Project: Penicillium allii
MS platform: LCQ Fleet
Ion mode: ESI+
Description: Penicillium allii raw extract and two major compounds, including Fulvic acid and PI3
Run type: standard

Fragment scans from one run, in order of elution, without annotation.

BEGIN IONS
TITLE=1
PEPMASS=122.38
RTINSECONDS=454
78.83 2
80.82 9
101.94 96
103.99 4
104.95 4
109.88 18
110.70 100
122.10 7
END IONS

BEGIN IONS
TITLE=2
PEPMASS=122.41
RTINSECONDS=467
80.85 6
101.88 75
104.00 4
104.93 3
109.88 11
110.69 100
122.10 4
END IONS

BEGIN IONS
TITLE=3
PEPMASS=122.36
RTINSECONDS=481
78.89 2
80.79 11
101.85 84
103.90 6
104.85 3
110.15 21
110.76 100
122.09 7
END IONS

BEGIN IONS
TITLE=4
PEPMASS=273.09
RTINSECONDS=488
173.04 2
201.01 20
227.02 8
229.08 5
231.07 100
245.03 4
255.04 53
END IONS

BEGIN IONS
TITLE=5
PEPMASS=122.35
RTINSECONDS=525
80.76 12
101.90 95
103.98 6
104.90 6
110.07 27
110.67 100
122.10 7
END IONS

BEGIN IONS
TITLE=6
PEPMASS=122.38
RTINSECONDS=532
80.84 8
101.83 100
103.95 3
104.90 3
110.04 27
110.78 97
119.53 2
122.16 9
END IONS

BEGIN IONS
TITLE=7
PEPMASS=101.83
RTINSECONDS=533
90.35 100
99.26 49
END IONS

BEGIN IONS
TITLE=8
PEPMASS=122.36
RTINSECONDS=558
80.79 9
101.82 95
103.91 3
104.84 3
109.27 3
110.15 23
110.75 100
122.18 6
END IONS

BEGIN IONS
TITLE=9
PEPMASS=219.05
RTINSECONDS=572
105.04 3
116.84 4
131.00 4
134.96 3
145.02 17
146.97 4
148.91 4
173.04 26
175.29 2
176.95 19
191.03 100
201.12 65
208.94 5
219.24 5
END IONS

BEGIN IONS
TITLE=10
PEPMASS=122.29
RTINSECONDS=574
80.77 29
89.85 3
101.82 75
103.97 8
104.84 7
109.17 3
110.54 100
122.09 10
END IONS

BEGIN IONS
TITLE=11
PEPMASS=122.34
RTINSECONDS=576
80.79 14
101.85 79
103.91 5
104.91 4
110.54 100
122.10 9
END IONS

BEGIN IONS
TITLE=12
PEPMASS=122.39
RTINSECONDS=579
80.82 12
101.89 100
103.91 6
104.94 4
110.16 36
110.79 85
122.21 7
END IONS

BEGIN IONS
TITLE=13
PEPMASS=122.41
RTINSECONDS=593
80.76 7
101.82 99
103.99 3
104.95 2
110.08 24
110.76 100
122.16 7
END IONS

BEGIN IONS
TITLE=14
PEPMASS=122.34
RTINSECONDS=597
78.93 2
80.79 11
101.84 100
103.93 4
104.97 5
110.09 27
110.75 99
122.12 10
END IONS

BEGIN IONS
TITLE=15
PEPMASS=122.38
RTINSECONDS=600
80.77 7
101.93 89
104.02 4
104.97 3
109.98 17
110.63 100
122.19 6
END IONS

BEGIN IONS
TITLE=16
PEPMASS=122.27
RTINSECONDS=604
78.81 3
80.78 17
93.87 3
101.92 76
103.93 6
104.86 5
110.55 100
122.18 9
END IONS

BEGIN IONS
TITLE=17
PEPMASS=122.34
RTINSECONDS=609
80.72 10
101.90 100
103.87 3
104.88 4
110.11 27
110.74 97
122.18 7
END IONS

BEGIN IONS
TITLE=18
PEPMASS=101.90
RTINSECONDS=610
90.34 100
99.25 53
101.88 3
END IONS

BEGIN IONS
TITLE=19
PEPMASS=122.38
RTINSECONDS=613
80.83 8
101.83 100
103.96 3
104.93 3
110.08 22
110.71 99
119.39 2
122.16 5
END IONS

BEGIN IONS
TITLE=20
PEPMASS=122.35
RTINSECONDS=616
80.68 12
101.91 100
103.91 5
104.89 3
109.98 29
110.76 90
119.05 2
119.76 2
122.16 8
END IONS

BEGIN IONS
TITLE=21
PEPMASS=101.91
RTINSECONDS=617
81.40 3
90.37 100
99.17 43
101.94 6
END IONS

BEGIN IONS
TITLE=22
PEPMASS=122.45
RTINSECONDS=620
80.78 4
101.89 81
103.95 2
110.01 16
110.64 100
122.15 4
END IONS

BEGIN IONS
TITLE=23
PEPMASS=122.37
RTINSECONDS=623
80.79 10
101.89 100
103.94 3
104.92 4
110.11 26
110.75 99
122.19 7
END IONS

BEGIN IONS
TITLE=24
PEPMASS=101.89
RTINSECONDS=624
90.35 100
99.27 54
END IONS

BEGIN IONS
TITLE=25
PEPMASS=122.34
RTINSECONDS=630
80.84 13
89.99 2
101.89 92
103.95 4
104.88 4
110.08 17
110.71 100
122.08 6
END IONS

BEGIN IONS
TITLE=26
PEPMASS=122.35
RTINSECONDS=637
78.93 2
80.83 12
101.93 85
103.96 4
104.88 3
109.84 10
110.67 100
122.15 7
END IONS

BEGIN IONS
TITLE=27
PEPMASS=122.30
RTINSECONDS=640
80.79 17
101.87 81
103.90 4
104.94 3
110.55 100
119.62 2
122.16 8
END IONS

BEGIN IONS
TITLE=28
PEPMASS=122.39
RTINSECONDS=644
80.82 8
101.93 88
103.96 2
104.90 2
109.97 14
110.71 100
119.42 2
122.13 6
END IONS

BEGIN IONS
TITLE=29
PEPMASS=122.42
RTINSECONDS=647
80.75 9
101.84 98
103.95 4
104.91 2
110.11 26
110.72 100
122.14 6
END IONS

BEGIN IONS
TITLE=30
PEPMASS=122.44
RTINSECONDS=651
80.80 7
101.92 92
103.92 3
104.92 2
110.07 27
110.74 100
122.16 6
END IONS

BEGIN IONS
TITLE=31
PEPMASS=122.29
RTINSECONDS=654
78.91 2
80.81 16
101.80 79
103.96 3
104.81 5
110.63 100
119.71 2
122.14 9
END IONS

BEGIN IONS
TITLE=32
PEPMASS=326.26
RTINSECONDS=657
231.10 35
249.03 100
291.16 2
308.20 37
END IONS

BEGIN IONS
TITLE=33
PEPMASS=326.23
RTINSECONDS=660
231.04 37
249.04 100
308.15 37
END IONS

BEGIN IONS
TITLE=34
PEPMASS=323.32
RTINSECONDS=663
231.03 31
249.13 100
305.13 37
END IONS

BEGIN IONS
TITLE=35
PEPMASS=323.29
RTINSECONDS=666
231.07 34
249.04 100
305.11 38
END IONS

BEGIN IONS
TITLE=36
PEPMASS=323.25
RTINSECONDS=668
231.02 31
249.03 100
291.16 2
305.20 36
END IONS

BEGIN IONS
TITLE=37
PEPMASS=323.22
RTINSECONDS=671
231.01 32
249.10 100
291.13 2
305.12 39
END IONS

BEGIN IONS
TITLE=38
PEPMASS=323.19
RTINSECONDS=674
231.03 31
249.09 100
291.14 2
305.14 37
END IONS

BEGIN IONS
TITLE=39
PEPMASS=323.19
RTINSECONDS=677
231.02 33
249.05 100
291.20 2
305.11 37
END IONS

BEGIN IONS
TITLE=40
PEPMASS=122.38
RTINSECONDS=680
80.71 11
101.86 95
103.93 3
105.02 3
110.07 23
110.75 100
119.26 2
122.09 10
END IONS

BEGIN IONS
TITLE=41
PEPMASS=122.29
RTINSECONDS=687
80.79 33
101.90 78
103.94 10
104.93 8
110.08 17
110.73 100
122.25 10
END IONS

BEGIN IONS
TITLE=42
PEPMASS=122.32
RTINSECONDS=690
80.73 15
101.85 78
103.97 4
104.94 2
109.27 4
110.58 100
122.14 6
END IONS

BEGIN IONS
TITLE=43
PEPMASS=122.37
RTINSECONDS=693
80.83 13
101.83 87
103.92 3
109.99 19
110.62 100
122.22 5
END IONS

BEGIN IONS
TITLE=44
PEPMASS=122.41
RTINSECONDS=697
80.81 11
101.92 100
104.07 2
110.06 27
110.77 93
119.07 2
122.16 9
END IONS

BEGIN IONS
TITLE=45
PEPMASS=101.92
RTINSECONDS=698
81.42 3
90.29 100
99.20 56
102.05 2
END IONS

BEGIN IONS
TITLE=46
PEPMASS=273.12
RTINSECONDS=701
152.85 6
160.99 14
175.01 7
185.01 8
189.09 3
203.10 9
213.14 8
217.11 42
227.11 9
231.02 83
233.04 7
245.07 100
255.13 62
273.18 8
END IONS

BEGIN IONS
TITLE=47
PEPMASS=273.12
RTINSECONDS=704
149.04 2
152.96 4
160.96 13
175.13 6
184.93 9
203.05 7
213.10 9
217.08 48
227.10 8
231.12 78
233.07 6
245.07 100
255.13 67
273.18 11
END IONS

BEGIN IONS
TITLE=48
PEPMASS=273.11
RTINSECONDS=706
152.93 4
161.05 11
175.06 7
185.02 5
189.12 5
203.08 7
213.01 7
217.15 38
227.10 6
231.08 77
233.03 4
245.07 100
255.15 63
273.19 10
END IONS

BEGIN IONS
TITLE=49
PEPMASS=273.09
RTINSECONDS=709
149.04 4
153.01 5
160.98 10
175.01 7
185.00 5
203.12 8
213.08 8
217.09 43
227.06 9
231.02 80
232.96 5
245.05 100
255.06 57
273.16 11
END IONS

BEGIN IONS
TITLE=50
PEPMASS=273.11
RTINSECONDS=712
153.03 6
161.00 9
175.01 7
184.98 5
189.06 4
203.08 6
213.04 10
217.12 40
227.09 5
231.10 68
233.00 5
245.08 100
255.05 59
273.13 8
END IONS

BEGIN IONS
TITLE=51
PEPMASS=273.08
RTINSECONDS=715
152.99 4
160.99 9
174.97 5
184.95 8
189.02 3
203.06 9
212.97 8
217.05 43
227.11 6
231.06 65
233.09 6
245.05 100
255.10 64
273.16 10
END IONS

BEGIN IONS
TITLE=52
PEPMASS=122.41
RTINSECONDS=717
80.83 10
101.91 100
103.87 4
104.99 3
110.07 28
110.69 90
122.22 10
END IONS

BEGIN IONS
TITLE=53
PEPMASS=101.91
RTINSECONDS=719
90.33 100
99.18 56
101.94 4
END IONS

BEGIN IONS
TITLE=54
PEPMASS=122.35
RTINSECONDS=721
80.81 14
101.83 100
103.95 4
104.91 3
110.13 35
110.79 76
122.17 9
END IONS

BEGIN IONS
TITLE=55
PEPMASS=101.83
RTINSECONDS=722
90.34 100
99.18 47
101.83 2
END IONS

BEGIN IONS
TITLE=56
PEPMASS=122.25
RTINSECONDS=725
59.92 3
73.80 6
78.81 4
80.74 82
88.86 4
89.86 3
93.95 4
101.85 85
103.97 19
104.92 11
106.94 5
110.59 100
119.63 3
122.00 15
END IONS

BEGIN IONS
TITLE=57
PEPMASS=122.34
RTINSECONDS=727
78.86 2
80.79 19
101.88 72
103.96 3
104.87 5
110.60 100
122.21 6
END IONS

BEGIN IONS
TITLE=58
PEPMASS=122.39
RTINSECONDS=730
80.80 7
101.81 87
103.95 2
109.94 13
110.60 100
122.19 6
END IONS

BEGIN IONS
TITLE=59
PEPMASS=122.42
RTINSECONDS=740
80.83 9
101.91 99
110.00 25
110.69 100
122.32 6
END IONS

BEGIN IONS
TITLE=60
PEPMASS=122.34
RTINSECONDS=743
80.84 14
101.92 91
103.91 3
104.90 3
109.90 12
110.67 100
122.17 9
END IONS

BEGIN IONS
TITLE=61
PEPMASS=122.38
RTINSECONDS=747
80.74 13
101.91 97
103.94 4
104.89 3
110.01 19
110.63 100
119.59 3
122.17 7
END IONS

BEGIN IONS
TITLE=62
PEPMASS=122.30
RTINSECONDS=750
80.71 21
101.89 100
103.96 7
104.89 3
110.06 27
110.76 89
119.16 3
122.19 9
END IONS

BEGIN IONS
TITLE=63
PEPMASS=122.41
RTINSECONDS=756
80.70 10
101.93 100
103.92 3
104.94 3
110.11 21
110.75 96
122.28 8
END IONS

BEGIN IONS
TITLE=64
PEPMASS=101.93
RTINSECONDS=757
81.35 5
90.31 100
99.19 43
101.95 7
END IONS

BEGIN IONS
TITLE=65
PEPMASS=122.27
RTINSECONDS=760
78.96 5
80.72 41
89.94 2
101.90 100
103.93 7
104.90 5
106.94 2
110.19 38
110.84 82
122.09 7
END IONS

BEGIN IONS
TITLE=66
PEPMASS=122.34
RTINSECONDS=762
80.71 15
101.90 82
103.90 3
104.88 4
110.59 100
122.25 8
END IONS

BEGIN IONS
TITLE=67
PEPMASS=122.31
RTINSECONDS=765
78.81 2
80.82 21
101.91 87
103.97 6
110.02 34
110.74 100
122.11 12
END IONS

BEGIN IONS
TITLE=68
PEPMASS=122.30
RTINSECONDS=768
78.87 2
80.79 41
93.99 2
101.91 100
103.91 8
104.92 6
108.78 2
110.07 33
110.77 94
122.05 10
END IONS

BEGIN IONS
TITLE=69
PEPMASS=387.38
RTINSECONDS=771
118.96 28
126.96 32
137.06 8
144.96 10
172.89 3
187.17 3
214.97 4
223.15 3
233.07 17
245.07 14
263.13 68
265.25 41
281.21 100
369.39 27
END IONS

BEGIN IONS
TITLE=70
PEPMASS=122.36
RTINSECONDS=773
80.78 12
101.88 68
103.94 4
104.91 3
110.55 100
122.16 8
END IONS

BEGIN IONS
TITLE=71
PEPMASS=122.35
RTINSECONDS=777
80.78 13
101.82 79
103.94 4
104.93 3
110.60 100
122.18 6
END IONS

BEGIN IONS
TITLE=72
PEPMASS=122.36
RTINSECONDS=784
80.80 22
101.92 100
103.92 4
104.90 3
110.15 25
110.80 88
119.35 3
122.12 6
END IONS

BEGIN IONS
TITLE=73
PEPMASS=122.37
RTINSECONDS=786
80.80 12
101.85 78
103.96 2
104.91 3
110.66 100
122.18 6
END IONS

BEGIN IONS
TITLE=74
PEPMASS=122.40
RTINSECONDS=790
80.83 11
101.91 82
103.90 3
110.60 100
119.66 3
122.16 5
END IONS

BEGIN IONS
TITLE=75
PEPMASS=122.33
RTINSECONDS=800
78.90 3
80.79 25
89.98 3
101.91 95
103.98 5
104.98 5
110.09 24
110.74 100
119.42 5
122.16 12
END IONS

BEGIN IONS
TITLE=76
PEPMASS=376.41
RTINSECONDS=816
209.20 22
210.15 3
219.05 3
275.24 7
292.47 13
293.29 80
302.29 100
358.38 29
END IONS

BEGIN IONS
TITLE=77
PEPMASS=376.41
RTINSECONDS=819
209.08 21
210.13 5
219.18 3
275.29 5
292.26 10
293.26 76
302.33 100
358.43 26
END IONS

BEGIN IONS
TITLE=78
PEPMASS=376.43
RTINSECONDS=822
209.08 20
210.06 4
219.17 3
275.30 6
292.25 11
293.24 88
302.29 100
358.46 28
END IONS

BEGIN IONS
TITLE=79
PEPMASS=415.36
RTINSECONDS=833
118.99 100
126.86 7
133.02 16
150.98 5
247.18 10
259.18 7
277.23 16
279.25 10
295.22 42
397.36 9
END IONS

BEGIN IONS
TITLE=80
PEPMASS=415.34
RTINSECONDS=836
118.97 100
126.94 10
132.94 20
144.93 3
151.00 4
217.11 3
229.14 2
247.20 8
251.10 5
259.15 5
277.18 23
279.30 11
295.17 49
397.43 13
END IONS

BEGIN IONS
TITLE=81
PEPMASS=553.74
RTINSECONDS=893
239.31 8
257.36 10
271.26 2
297.38 4
313.39 100
315.30 6
327.51 12
341.48 6
END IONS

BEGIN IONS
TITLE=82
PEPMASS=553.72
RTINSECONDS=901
239.32 8
257.35 13
297.27 5
313.35 100
315.40 6
327.44 12
341.46 7
535.78 2
END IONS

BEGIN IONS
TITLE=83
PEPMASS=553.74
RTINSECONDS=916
239.31 7
257.38 16
297.46 7
313.45 100
315.22 4
327.51 12
341.38 6
END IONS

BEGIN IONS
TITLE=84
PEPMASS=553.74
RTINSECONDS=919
239.27 9
257.27 14
297.32 5
313.44 100
315.41 5
327.39 10
341.50 5
END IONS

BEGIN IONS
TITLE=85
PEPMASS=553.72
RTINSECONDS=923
239.23 8
257.38 17
297.30 4
313.43 100
315.38 5
327.50 13
341.46 9
535.81 2
END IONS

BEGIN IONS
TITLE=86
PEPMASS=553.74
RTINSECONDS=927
221.31 2
239.28 8
257.35 21
297.31 5
313.44 100
315.32 8
327.49 14
341.44 6
END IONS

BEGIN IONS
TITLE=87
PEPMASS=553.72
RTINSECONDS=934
221.24 3
239.21 8
257.39 14
271.46 2
297.31 7
313.37 100
315.44 7
327.41 11
341.49 7
535.73 2
END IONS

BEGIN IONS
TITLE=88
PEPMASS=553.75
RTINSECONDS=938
221.16 2
239.26 10
257.38 13
271.49 2
297.37 5
313.39 100
315.42 6
327.43 11
341.39 8
535.83 3
END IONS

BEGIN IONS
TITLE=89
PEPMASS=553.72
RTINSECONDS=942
239.28 8
257.33 14
297.33 7
313.34 100
315.41 8
327.42 12
341.46 6
535.78 3
END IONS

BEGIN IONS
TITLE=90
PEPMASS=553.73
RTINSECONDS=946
221.36 2
239.23 9
257.38 17
297.43 8
313.45 100
315.40 5
327.48 15
341.46 10
535.71 3
END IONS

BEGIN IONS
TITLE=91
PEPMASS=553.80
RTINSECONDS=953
239.23 10
257.29 18
297.31 6
313.42 100
315.38 7
327.45 18
341.52 10
535.74 2
END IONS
